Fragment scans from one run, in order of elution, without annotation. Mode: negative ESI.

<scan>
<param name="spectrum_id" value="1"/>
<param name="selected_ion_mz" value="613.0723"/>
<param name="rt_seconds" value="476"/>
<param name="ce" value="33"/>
<peak_mz>78.9591 83.0801 96.9697 103.1123 111.0270 137.8287 138.9809 147.1355 201.0710 202.0788 203.0865 322.0446 383.0088 514.3964</peak_mz>
<abundance>0.547 0.028 0.173 0.027 0.030 0.029 0.030 0.031 0.114 1.000 0.566 0.872 0.027 0.026</abundance>
</scan>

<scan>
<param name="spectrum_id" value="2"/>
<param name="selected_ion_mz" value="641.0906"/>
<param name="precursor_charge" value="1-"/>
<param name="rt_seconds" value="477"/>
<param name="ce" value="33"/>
<peak_mz>73.8868 75.9893 94.9971 96.9929 105.0178 173.0262 201.0710 202.0788 203.0869 390.0720 543.0574 625.0591 641.0886</peak_mz>
<abundance>0.037 0.031 0.224 0.052 0.052 0.056 0.130 1.000 0.530 0.038 0.332 0.042 0.112</abundance>
</scan>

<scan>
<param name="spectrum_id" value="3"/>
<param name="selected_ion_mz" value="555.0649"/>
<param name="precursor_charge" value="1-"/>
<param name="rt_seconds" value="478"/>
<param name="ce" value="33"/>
<peak_mz>78.9590 83.0760 96.9695 158.9249 176.9359 192.9896 201.0706 202.0788 203.0868 272.9574 290.9678 361.0660 377.0853 443.7957 538.0400 555.0652</peak_mz>
<abundance>0.650 0.033 0.291 0.274 0.164 0.038 0.125 1.000 0.510 0.062 0.328 0.038 0.029 0.038 0.069 0.675</abundance>
</scan>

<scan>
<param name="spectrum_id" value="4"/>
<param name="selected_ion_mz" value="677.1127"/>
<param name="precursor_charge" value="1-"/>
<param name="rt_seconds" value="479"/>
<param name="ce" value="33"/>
<peak_mz>57.0061 78.9590 96.9699 110.0276 115.1475 158.9248 176.9357 201.0712 202.0788 203.0864 290.9667 312.8740 426.0205 555.0643</peak_mz>
<abundance>0.024 0.245 0.113 0.026 0.024 0.137 0.059 0.082 1.000 0.489 0.091 0.026 0.040 0.343</abundance>
</scan>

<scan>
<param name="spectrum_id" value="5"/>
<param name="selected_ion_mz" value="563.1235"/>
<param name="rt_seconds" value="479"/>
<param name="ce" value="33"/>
<peak_mz>56.0353 143.0464 201.0712 202.0788 203.0857 224.0690 306.0748 406.3809 491.9583 520.0502 563.1220</peak_mz>
<abundance>0.024 0.043 0.084 1.000 0.528 0.056 0.040 0.028 0.025 0.029 0.273</abundance>
</scan>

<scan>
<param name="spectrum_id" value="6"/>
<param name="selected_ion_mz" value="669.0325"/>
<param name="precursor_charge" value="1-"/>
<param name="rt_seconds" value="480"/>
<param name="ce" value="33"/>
<peak_mz>73.9181 78.9589 80.8941 180.9088 201.0708 202.0586 202.0788 203.0869 238.9105 241.0119 262.9107 322.9293 609.0119</peak_mz>
<abundance>0.027 0.207 0.032 0.044 0.097 0.030 1.000 0.533 0.046 0.043 0.108 0.035 0.457</abundance>
</scan>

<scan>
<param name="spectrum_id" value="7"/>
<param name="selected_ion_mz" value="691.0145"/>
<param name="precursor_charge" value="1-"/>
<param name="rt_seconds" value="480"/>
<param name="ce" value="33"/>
<peak_mz>55.0582 56.0601 78.9590 180.9083 201.0705 202.0788 203.0865 238.9099 260.8922 262.9117 387.2564 404.9327 691.0093</peak_mz>
<abundance>0.029 0.029 0.181 0.046 0.130 1.000 0.584 0.046 0.038 0.059 0.028 0.035 0.267</abundance>
</scan>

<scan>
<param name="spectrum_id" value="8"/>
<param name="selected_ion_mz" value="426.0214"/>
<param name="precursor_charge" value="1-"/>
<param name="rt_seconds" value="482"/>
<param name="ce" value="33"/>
<peak_mz>61.9883 78.9590 134.0474 158.9255 201.0718 202.0788 203.0865 237.1424 426.0258</peak_mz>
<abundance>0.041 0.161 0.036 0.058 0.079 1.000 0.533 0.032 0.181</abundance>
</scan>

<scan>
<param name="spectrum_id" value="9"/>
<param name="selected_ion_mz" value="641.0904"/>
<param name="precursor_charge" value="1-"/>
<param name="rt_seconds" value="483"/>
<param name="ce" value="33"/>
<peak_mz>94.9971 103.0411 105.0180 105.1210 173.0247 201.0700 202.0788 203.0866 225.9798 254.8681 534.4178 543.0555 641.0851</peak_mz>
<abundance>0.171 0.031 0.065 0.030 0.040 0.100 1.000 0.488 0.031 0.037 0.031 0.269 0.048</abundance>
</scan>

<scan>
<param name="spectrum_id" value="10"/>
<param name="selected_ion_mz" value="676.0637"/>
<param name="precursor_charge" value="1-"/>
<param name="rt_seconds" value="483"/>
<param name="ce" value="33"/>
<peak_mz>78.9590 96.9698 180.9077 198.9188 201.0706 202.0788 203.0865 238.9111 300.8656 318.8776 333.9592 351.9679 360.3098 393.3976 413.9204 431.9348 544.9937 676.0726</peak_mz>
<abundance>0.513 0.041 0.096 0.047 0.067 1.000 0.445 0.034 0.343 0.121 0.051 0.056 0.035 0.032 0.068 0.122 0.159 0.053</abundance>
</scan>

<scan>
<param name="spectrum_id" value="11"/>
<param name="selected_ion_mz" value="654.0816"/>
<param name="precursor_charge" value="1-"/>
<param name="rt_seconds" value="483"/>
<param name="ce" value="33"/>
<peak_mz>50.8946 78.9591 96.9696 180.9083 192.0906 198.9178 201.0706 202.0542 202.0788 202.1036 203.0863 210.0291 311.9770 391.9441 443.0456 523.0145 625.4040 631.4477</peak_mz>
<abundance>0.028 0.721 0.047 0.122 0.031 0.357 0.124 0.040 1.000 0.038 0.496 0.116 0.169 0.038 0.275 0.086 0.030 0.034</abundance>
</scan>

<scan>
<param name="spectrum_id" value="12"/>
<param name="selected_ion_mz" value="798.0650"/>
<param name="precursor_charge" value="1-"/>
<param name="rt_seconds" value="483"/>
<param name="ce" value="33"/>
<peak_mz>78.9592 96.9700 100.1283 162.0031 201.0709 202.0788 202.1032 203.0865 266.2475 315.9584 323.0296 354.9723 495.2433 565.0499 587.0307</peak_mz>
<abundance>0.110 0.052 0.028 0.033 0.093 1.000 0.036 0.589 0.035 0.030 0.070 0.029 0.033 0.181 0.061</abundance>
</scan>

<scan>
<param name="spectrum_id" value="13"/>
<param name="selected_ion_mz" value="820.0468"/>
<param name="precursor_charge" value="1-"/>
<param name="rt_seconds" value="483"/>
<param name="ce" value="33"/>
<peak_mz>78.9592 95.9814 201.0711 202.0788 203.0862 377.0768 471.5768 607.5395 688.9873 706.9916</peak_mz>
<abundance>0.071 0.029 0.101 1.000 0.485 0.029 0.030 0.038 0.036 0.051</abundance>
</scan>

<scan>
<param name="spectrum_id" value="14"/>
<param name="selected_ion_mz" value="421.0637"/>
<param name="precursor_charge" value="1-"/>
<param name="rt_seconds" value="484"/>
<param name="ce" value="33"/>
<peak_mz>52.0501 61.9885 78.9592 96.9697 146.1829 192.0181 201.0704 202.0788 203.0866 210.0040 210.0288 289.9957 406.8458</peak_mz>
<abundance>0.033 0.055 0.959 0.158 0.029 0.057 0.109 1.000 0.539 0.056 0.519 0.064 0.038</abundance>
</scan>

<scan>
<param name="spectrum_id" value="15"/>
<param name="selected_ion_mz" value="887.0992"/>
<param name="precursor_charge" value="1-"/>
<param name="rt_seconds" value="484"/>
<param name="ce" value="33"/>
<peak_mz>78.9590 132.1306 180.9077 201.0709 202.0788 203.0870 300.8663 300.9597 318.8768 351.0296 351.9695 431.9397 544.9976 676.0712</peak_mz>
<abundance>0.229 0.034 0.060 0.111 1.000 0.566 0.196 0.034 0.044 0.038 0.059 0.037 0.044 0.085</abundance>
</scan>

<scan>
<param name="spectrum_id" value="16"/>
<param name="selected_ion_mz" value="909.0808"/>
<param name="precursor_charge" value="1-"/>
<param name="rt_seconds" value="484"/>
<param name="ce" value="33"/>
<peak_mz>78.9592 201.0717 202.0788 203.0869 216.1391 241.7276 322.8487 402.8159 453.9193 646.9336 664.9486 778.0161</peak_mz>
<abundance>0.195 0.130 1.000 0.503 0.039 0.032 0.115 0.069 0.033 0.030 0.040 0.040</abundance>
</scan>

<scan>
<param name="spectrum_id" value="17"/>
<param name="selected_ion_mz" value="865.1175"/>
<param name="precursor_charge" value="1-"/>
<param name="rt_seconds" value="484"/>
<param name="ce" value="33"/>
<peak_mz>78.9591 198.9187 201.0708 202.0788 203.0867 210.0286 311.9767 637.6179</peak_mz>
<abundance>0.180 0.085 0.114 1.000 0.518 0.034 0.068 0.030</abundance>
</scan>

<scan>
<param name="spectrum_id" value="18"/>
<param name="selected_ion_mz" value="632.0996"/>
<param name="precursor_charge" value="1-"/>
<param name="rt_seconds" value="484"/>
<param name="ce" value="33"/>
<peak_mz>78.9590 201.0703 202.0788 203.0867 210.0298 314.3655 421.0638 536.1366</peak_mz>
<abundance>0.213 0.115 1.000 0.523 0.042 0.032 0.050 0.034</abundance>
</scan>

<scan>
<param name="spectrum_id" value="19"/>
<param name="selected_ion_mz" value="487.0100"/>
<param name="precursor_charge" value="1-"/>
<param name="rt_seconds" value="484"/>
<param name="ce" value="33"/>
<peak_mz>78.9593 112.0520 180.9079 201.0718 202.0788 203.0868 313.9193 314.8226 331.9304 355.9405 373.9509 487.0121</peak_mz>
<abundance>0.219 0.079 0.067 0.085 1.000 0.570 0.035 0.036 0.071 0.117 0.104 0.161</abundance>
</scan>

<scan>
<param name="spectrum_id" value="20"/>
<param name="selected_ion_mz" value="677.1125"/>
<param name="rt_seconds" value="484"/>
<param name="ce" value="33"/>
<peak_mz>72.9124 78.9591 89.9038 134.0476 158.9255 176.9379 201.0717 202.0788 203.0865 300.8691 328.0462 408.0088 426.0215 510.0427 555.0648 632.0855 677.1091</peak_mz>
<abundance>0.032 0.315 0.032 0.075 0.161 0.038 0.125 1.000 0.601 0.051 0.045 0.052 0.329 0.080 0.170 0.058 0.051</abundance>
</scan>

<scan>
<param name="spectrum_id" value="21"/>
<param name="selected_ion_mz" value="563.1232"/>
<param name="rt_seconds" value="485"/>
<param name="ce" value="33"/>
<peak_mz>66.8999 78.9591 96.9700 101.8962 128.0356 143.0468 182.2062 201.0709 202.0788 203.0868 224.0680 272.0906 304.0597 306.0747 563.1316</peak_mz>
<abundance>0.031 0.072 0.038 0.027 0.031 0.056 0.031 0.126 1.000 0.569 0.083 0.057 0.044 0.047 0.296</abundance>
</scan>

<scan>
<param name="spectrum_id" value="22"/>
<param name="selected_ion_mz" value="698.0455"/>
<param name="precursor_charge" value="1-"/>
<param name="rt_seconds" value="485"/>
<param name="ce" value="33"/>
<peak_mz>78.9592 128.8480 201.0716 202.0586 202.0788 203.0870 209.2026 279.0045 322.8475 329.1068 453.9199 566.9845 587.5899</peak_mz>
<abundance>0.140 0.032 0.096 0.024 1.000 0.551 0.035 0.032 0.111 0.030 0.083 0.049 0.033</abundance>
</scan>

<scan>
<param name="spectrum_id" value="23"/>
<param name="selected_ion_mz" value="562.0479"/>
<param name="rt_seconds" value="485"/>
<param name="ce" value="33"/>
<peak_mz>78.9590 96.9696 129.1373 130.9229 158.9256 164.1209 201.0712 202.0788 203.0866 241.0121 268.3265 562.0475</peak_mz>
<abundance>0.238 0.272 0.028 0.032 0.130 0.029 0.123 1.000 0.474 0.156 0.030 0.411</abundance>
</scan>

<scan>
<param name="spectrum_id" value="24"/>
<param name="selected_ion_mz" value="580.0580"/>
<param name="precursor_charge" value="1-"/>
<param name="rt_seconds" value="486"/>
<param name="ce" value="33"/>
<peak_mz>78.9590 96.9696 134.9545 158.9256 174.1983 176.9373 180.9083 201.0712 202.0788 203.0868 241.0117 318.8248 338.9891 563.0311 580.0590</peak_mz>
<abundance>0.336 0.404 0.031 0.119 0.028 0.031 0.031 0.107 1.000 0.489 0.275 0.029 0.104 0.118 0.511</abundance>
</scan>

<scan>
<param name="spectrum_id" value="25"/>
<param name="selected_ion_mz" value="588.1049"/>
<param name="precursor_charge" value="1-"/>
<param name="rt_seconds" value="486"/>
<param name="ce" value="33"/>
<peak_mz>61.9884 150.0182 201.0710 202.0788 202.1032 203.0864 236.0658 257.2831 294.0703 326.0439 328.0587 588.1061</peak_mz>
<abundance>0.052 0.048 0.094 1.000 0.044 0.531 0.039 0.031 0.047 0.092 0.086 0.398</abundance>
</scan>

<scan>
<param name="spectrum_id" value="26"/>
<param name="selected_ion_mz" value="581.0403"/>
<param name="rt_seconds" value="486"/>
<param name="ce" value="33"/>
<peak_mz>69.0362 78.9591 96.9699 158.9255 201.0720 202.0788 203.0866 241.0121 323.6629 338.9866 407.7124 581.0463</peak_mz>
<abundance>0.029 0.246 0.248 0.061 0.093 1.000 0.542 0.201 0.029 0.094 0.032 0.363</abundance>
</scan>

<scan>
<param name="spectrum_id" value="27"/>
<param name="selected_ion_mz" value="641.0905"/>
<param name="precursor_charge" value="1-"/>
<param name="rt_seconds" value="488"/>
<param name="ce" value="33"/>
<peak_mz>62.0279 74.9907 94.9973 96.9929 105.0179 201.0716 202.0788 203.0865 343.3953 543.0590 631.6848 641.0925</peak_mz>
<abundance>0.023 0.030 0.134 0.035 0.052 0.073 1.000 0.534 0.031 0.316 0.028 0.062</abundance>
</scan>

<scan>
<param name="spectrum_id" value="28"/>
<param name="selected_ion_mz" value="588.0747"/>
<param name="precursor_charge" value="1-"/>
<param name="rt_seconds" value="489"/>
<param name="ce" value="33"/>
<peak_mz>78.9591 96.9697 130.9421 150.0424 158.9251 167.0447 199.9948 201.0713 202.0788 203.0863 236.0661 272.9571 294.0706 311.0273 326.0419 328.0591 344.0384 362.0548 424.0057 442.0175 588.0815</peak_mz>
<abundance>0.419 0.041 0.025 0.102 0.155 0.032 0.028 0.097 1.000 0.514 0.034 0.034 0.032 0.025 0.079 0.064 0.080 0.031 0.066 0.072 0.711</abundance>
</scan>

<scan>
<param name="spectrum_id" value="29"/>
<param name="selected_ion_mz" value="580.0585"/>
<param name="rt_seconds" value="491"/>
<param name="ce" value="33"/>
<peak_mz>78.9591 96.9698 201.0717 202.0788 202.1033 203.0863 241.0126 384.9882 424.8836 563.0364 580.0612</peak_mz>
<abundance>0.066 0.087 0.096 1.000 0.037 0.514 0.041 0.030 0.038 0.053 0.112</abundance>
</scan>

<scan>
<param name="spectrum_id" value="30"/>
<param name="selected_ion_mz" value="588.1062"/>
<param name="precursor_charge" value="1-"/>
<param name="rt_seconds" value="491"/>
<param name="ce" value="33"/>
<peak_mz>57.9531 61.9885 70.9735 78.9595 201.0707 202.0788 203.0867 236.0657 326.0442 328.0587 588.1042</peak_mz>
<abundance>0.030 0.042 0.030 0.064 0.127 1.000 0.472 0.037 0.099 0.088 0.381</abundance>
</scan>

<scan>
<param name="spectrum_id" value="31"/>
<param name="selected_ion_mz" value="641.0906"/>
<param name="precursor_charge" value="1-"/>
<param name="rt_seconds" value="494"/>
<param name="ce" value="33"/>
<peak_mz>93.0012 94.9970 96.9929 105.0173 153.0191 173.0252 201.0707 202.0788 203.0866 490.5413 543.0543 561.0607 641.0844</peak_mz>
<abundance>0.036 0.183 0.048 0.038 0.030 0.033 0.082 1.000 0.562 0.028 0.323 0.031 0.056</abundance>
</scan>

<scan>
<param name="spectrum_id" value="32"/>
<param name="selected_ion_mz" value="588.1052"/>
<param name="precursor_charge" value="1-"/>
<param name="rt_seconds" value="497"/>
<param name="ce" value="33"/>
<peak_mz>201.0710 202.0788 203.0864 326.0446 328.0599 588.1052</peak_mz>
<abundance>0.095 1.000 0.550 0.055 0.040 0.221</abundance>
</scan>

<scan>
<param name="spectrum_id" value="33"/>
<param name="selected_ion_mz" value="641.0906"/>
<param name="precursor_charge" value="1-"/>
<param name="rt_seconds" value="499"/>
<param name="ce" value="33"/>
<peak_mz>61.9882 93.0016 94.9970 161.1035 193.1674 193.2028 201.0713 202.0543 202.0788 202.1033 203.0862 223.9408 422.8145 543.0562 641.0928</peak_mz>
<abundance>0.032 0.034 0.161 0.024 0.027 0.026 0.114 0.025 1.000 0.033 0.564 0.031 0.026 0.233 0.095</abundance>
</scan>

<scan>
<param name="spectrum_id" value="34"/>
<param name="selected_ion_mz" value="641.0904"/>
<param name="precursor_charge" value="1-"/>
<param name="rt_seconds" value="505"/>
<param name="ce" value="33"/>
<peak_mz>94.9972 173.0254 201.0714 202.0788 202.1035 203.0864 333.7644 358.0832 543.0552 561.0748 607.5510 641.0842</peak_mz>
<abundance>0.149 0.055 0.100 1.000 0.032 0.461 0.022 0.023 0.279 0.025 0.031 0.052</abundance>
</scan>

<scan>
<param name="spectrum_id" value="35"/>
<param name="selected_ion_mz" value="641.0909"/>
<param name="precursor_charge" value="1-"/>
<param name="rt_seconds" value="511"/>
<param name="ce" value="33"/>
<peak_mz>94.9970 137.9708 173.0247 175.0219 201.0710 202.0788 202.1032 203.0864 543.0575 561.0765 577.1578 607.5309 641.0905</peak_mz>
<abundance>0.118 0.023 0.038 0.027 0.083 1.000 0.031 0.440 0.215 0.030 0.024 0.030 0.057</abundance>
</scan>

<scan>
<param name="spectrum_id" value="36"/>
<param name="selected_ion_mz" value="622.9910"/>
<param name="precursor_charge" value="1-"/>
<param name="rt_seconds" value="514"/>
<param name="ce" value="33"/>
<peak_mz>50.0010 78.9591 87.9062 137.1251 180.9075 201.0708 202.0539 202.0788 203.0862 622.9854</peak_mz>
<abundance>0.031 0.090 0.026 0.029 0.029 0.103 0.030 1.000 0.584 0.164</abundance>
</scan>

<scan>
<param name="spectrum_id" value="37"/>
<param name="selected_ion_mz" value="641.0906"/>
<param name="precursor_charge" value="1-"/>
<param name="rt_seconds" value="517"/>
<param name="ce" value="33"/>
<peak_mz>68.9960 76.9866 93.0016 94.9968 96.9927 105.0171 126.9868 133.0130 173.0259 201.0715 202.0788 203.0862 218.0997 283.0974 543.0557 641.0942</peak_mz>
<abundance>0.033 0.027 0.033 0.131 0.044 0.047 0.026 0.047 0.040 0.149 1.000 0.555 0.027 0.030 0.291 0.067</abundance>
</scan>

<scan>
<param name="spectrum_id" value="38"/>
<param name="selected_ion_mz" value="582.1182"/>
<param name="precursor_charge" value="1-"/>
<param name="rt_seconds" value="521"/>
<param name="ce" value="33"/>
<peak_mz>99.0567 133.0839 143.0465 160.0080 196.0155 201.0709 202.0788 203.0862 270.0060 272.0888 306.0766 582.1179</peak_mz>
<abundance>0.029 0.033 0.053 0.051 0.033 0.115 1.000 0.605 0.035 0.044 0.044 0.316</abundance>
</scan>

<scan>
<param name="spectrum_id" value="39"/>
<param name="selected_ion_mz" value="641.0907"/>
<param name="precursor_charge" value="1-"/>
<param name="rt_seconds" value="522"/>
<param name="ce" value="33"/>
<peak_mz>86.0368 94.9971 105.0179 131.9172 154.0295 173.0254 201.0712 202.0788 203.0867 217.2555 297.0304 376.1136 543.0561 641.0955</peak_mz>
<abundance>0.030 0.141 0.072 0.027 0.031 0.039 0.086 1.000 0.578 0.029 0.030 0.034 0.339 0.062</abundance>
</scan>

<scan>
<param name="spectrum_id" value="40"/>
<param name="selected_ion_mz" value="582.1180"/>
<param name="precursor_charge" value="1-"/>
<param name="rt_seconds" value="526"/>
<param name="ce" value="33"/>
<peak_mz>128.0353 143.0464 160.0073 175.9892 201.0708 202.0788 203.0866 225.0514 243.0598 288.9332 303.8124 306.0776 552.7032 582.1184</peak_mz>
<abundance>0.042 0.053 0.035 0.028 0.149 1.000 0.629 0.038 0.030 0.034 0.030 0.038 0.029 0.267</abundance>
</scan>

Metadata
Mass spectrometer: Thermo Orbitrap Exploris 120
Preparation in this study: 25 mg colon homogenized in cold 80% methanol, dried, reconstituted; HILIC (BEH Amide) LC on Orbitrap Exploris 120, negative ESI, m/z 70-1050; pooled QC injected every 10 runs.
Run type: pooled QC
This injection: chromatography: HILIC; ACQUITY UPLC BEH Amide (150 x 2.1 mm, 1.7 μm); material: Colon
Title: The colon tissues from TIGARf/f mice,DSS-induced TIGARf/f mice,TIGARf/fVil1-Cre mice and DSS-induced TIGARf/fVil1-Cre mice
Accession: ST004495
